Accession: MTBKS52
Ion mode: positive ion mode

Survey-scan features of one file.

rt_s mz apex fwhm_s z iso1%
38 130.972 3.1e1 5 - -
38 143.962 2.1e1 5 - -
39 236.945 6.1e0 3 - -
39 145.936 2.5e1 6 - -
42 443.884 4.4e1 3 - -
42 153.037 3.3e1 5 - -
42 682.838 2.9e1 4 - -
42 149.957 1.2e1 3 - -
43 483.861 4.9e1 4 - -
43 215.921 4.5e1 3 - -
43 558.858 4.5e1 3 - -
43 786.818 3.9e1 3 - -
43 451.909 3.8e1 3 - -
43 301.906 3.6e1 3 - -
43 185.964 2.9e1 3 - -
43 873.812 2.8e1 3 - -
43 842.842 2.8e1 3 - -
43 110.312 2.7e1 3 - -
43 884.816 2.1e1 4 - -
43 829.819 1.6e1 3 - -
43 714.831 1.6e1 4 - -
43 785.837 5.0e1 3 - -
43 583.904 4.8e1 4 - -
43 784.835 4.3e1 4 - -
43 123.045 3.6e1 4 - -
43 758.836 3.6e1 3 - -
43 726.874 3.5e1 4 - -
43 684.836 3.5e1 4 - -
43 675.823 3.4e1 3 - -
43 901.803 2.7e1 3 - -
43 680.830 2.5e1 3 - -
43 330.865 2.1e1 4 - -
43 369.894 1.9e1 4 - -
43 866.837 1.8e1 3 - -
43 537.891 1.5e1 3 - -
43 1012.798 1.1e1 3 - -
44 244.876 3.3e1 3 - -
44 727.874 3.3e1 3 - -
44 133.004 2.7e1 3 - -
44 116.989 2.4e1 4 - -
44 105.008 2.4e1 4 - -
44 417.885 2.3e1 3 - -
45 115.992 2.7e1 4 - -
45 839.831 2.1e1 3 - -
50 196.878 3.4e1 3 - -
51 131.056 3.9e1 3 - -
52 252.978 5.0e1 3 - -
52 120.070 4.1e1 8 - -
52 285.020 2.3e1 3 - -
52 118.087 3.4e1 2 - -
52 221.025 2.3e1 2 - -
55 1189.442 4.3e1 3 - -
55 204.089 3.2e1 2 - -
55 106.051 2.4e1 3 - -
56 174.081 5.2e1 4 - -
56 631.163 2.7e1 3 - -
56 673.183 4.7e1 4 - -
56 576.098 3.9e1 4 - -
56 133.062 3.9e1 5 - -
56 396.050 2.8e1 3 - -
57 739.152 4.8e1 5 - -
57 455.112 5.3e1 6 - -
57 1201.253 5.2e1 4 1 53
57 499.122 3.5e1 4 - -
58 624.075 2.5e1 3 - -
59 244.994 5.1e1 3 - -
59 607.082 3.2e1 3 - -
59 210.943 2.1e1 3 - -
60 495.017 2.3e1 4 - -
60 511.116 1.3e1 4 - -
60 1241.226 1.2e1 3 - -
60 382.867 1.1e1 4 - -
60 518.011 2.6e1 6 - -
60 212.851 1.6e1 6 - -
61 874.082 1.8e1 5 - -
61 799.128 1.7e1 3 - -
61 844.135 1.1e1 4 - -
61 837.146 2.4e1 6 - -
61 102.058 1.8e1 12 - -
61 554.970 1.4e1 5 - -
62 279.045 2.8e1 4 - -
62 354.111 1.3e1 5 - -
62 543.122 2.0e1 3 - -
62 175.128 1.9e1 4 - -
62 531.077 1.1e1 3 - -
63 396.044 3.3e1 3 - -
63 723.212 3.3e1 3 - -
63 805.199 2.5e1 7 - -
63 275.998 2.2e1 5 - -
63 783.216 6.1e0 6 - -
64 115.043 1.0e1 6 - -
64 163.058 8.1e0 4 - -
64 643.179 7.1e0 4 - -
64 261.048 3.1e1 5 - -
65 102.092 6.1e0 3 - -
65 120.069 8.1e0 3 - -
66 305.138 1.4e1 5 - -
66 145.057 1.1e1 7 - -
67 396.035 2.7e1 9 - -
67 229.968 1.0e1 5 - -
67 105.112 1.2e1 8 - -
67 174.892 1.0e1 4 - -
68 157.017 2.9e1 3 - -
68 490.190 1.1e1 8 - -
68 320.988 6.1e0 4 - -
70 394.996 8.1e0 3 - -
70 165.059 3.8e1 6 - -
70 116.033 8.3e0 6 - -
71 120.064 9.2e0 5 - -
71 113.966 1.3e1 12 - -
72 276.001 2.1e1 6 - -
72 111.012 8.1e0 6 - -
72 129.017 3.1e1 7 - -
73 141.964 2.3e1 9 - -
73 145.051 9.1e0 3 - -
73 361.978 8.1e0 8 - -
73 543.129 4.3e1 4 - -
73 150.065 2.1e1 4 - -
73 455.116 1.5e1 4 - -
74 223.068 8.1e0 4 - -
74 215.017 1.6e1 7 - -
74 115.043 1.6e1 3 - -
74 130.970 1.1e1 7 - -
75 110.008 7.1e0 7 - -
75 392.998 6.5e0 5 - -
75 133.059 1.7e1 4 - -
75 130.974 9.2e0 5 - -
75 348.063 9.1e0 5 - -
77 139.006 2.8e1 6 - -
78 514.142 4.1e1 3 - -
78 111.012 1.4e1 3 - -
78 143.033 1.0e1 3 - -
78 338.103 1.9e1 3 - -
78 134.047 1.9e1 8 - -
78 128.950 1.3e1 10 - -
79 127.044 2.2e1 7 - -
79 145.966 1.7e1 4 - -
79 138.060 1.6e1 5 - -
79 101.022 1.3e1 6 - -
79 460.209 4.8e1 5 - -
79 279.035 2.3e1 5 - -
79 101.028 1.6e1 6 - -
80 356.158 5.0e1 3 - -
80 485.127 4.4e1 3 - -
80 189.041 2.6e1 8 - -
80 544.084 1.5e1 4 - -
80 102.059 7.1e0 7 - -
80 124.043 3.2e1 3 - -
82 365.105 2.5e1 5 - -
82 396.038 1.6e1 5 - -
82 166.061 1.0e1 4 - -
83 141.959 2.7e1 7 - -
83 134.036 1.0e1 3 - -
83 260.966 8.3e0 4 - -
83 143.958 8.1e0 4 - -
84 191.022 7.8e0 4 - -
84 492.178 1.1e1 6 - -
84 452.989 1.0e1 4 - -
85 290.142 9.0e0 5 - -
85 114.974 7.8e0 4 - -
85 102.055 1.1e1 5 - -
86 104.054 3.3e1 6 - -
86 143.958 8.1e0 4 - -
86 307.090 6.1e0 2 - -
86 130.052 3.4e1 9 - -
87 348.078 4.7e1 2 - -
87 428.029 9.1e0 4 - -
87 215.024 1.5e1 3 - -
88 118.091 1.9e1 4 - -
88 329.948 1.3e1 4 - -
89 113.026 5.3e1 4 - -
89 143.034 4.8e1 6 - -
89 148.062 3.4e1 13 - -
89 405.992 3.3e1 4 - -
89 461.980 2.5e1 4 - -
89 464.000 9.4e0 3 - -
90 222.066 5.0e1 4 - -
90 227.019 4.9e1 4 - -
90 141.022 3.9e1 6 - -
90 589.076 2.3e1 5 - -
90 451.997 1.9e1 7 - -
90 123.006 1.4e1 5 - -
90 382.094 1.0e1 2 - -
90 264.963 8.1e0 3 - -
90 143.962 6.1e0 4 - -
90 409.028 3.5e1 5 - -
90 145.052 8.1e0 4 - -
91 147.030 3.8e1 3 - -
91 440.989 4.9e1 5 - -
91 407.029 3.7e1 6 - -
91 175.023 3.6e1 3 - -
91 201.958 2.2e1 6 - -
91 140.012 2.0e1 5 - -
91 187.109 1.7e1 5 - -
91 492.902 7.1e0 4 - -
91 307.079 7.1e0 3 - -
92 406.142 2.9e1 3 - -
92 175.118 1.2e1 6 - -
92 227.015 1.8e1 3 - -
93 229.158 4.4e1 6 - -
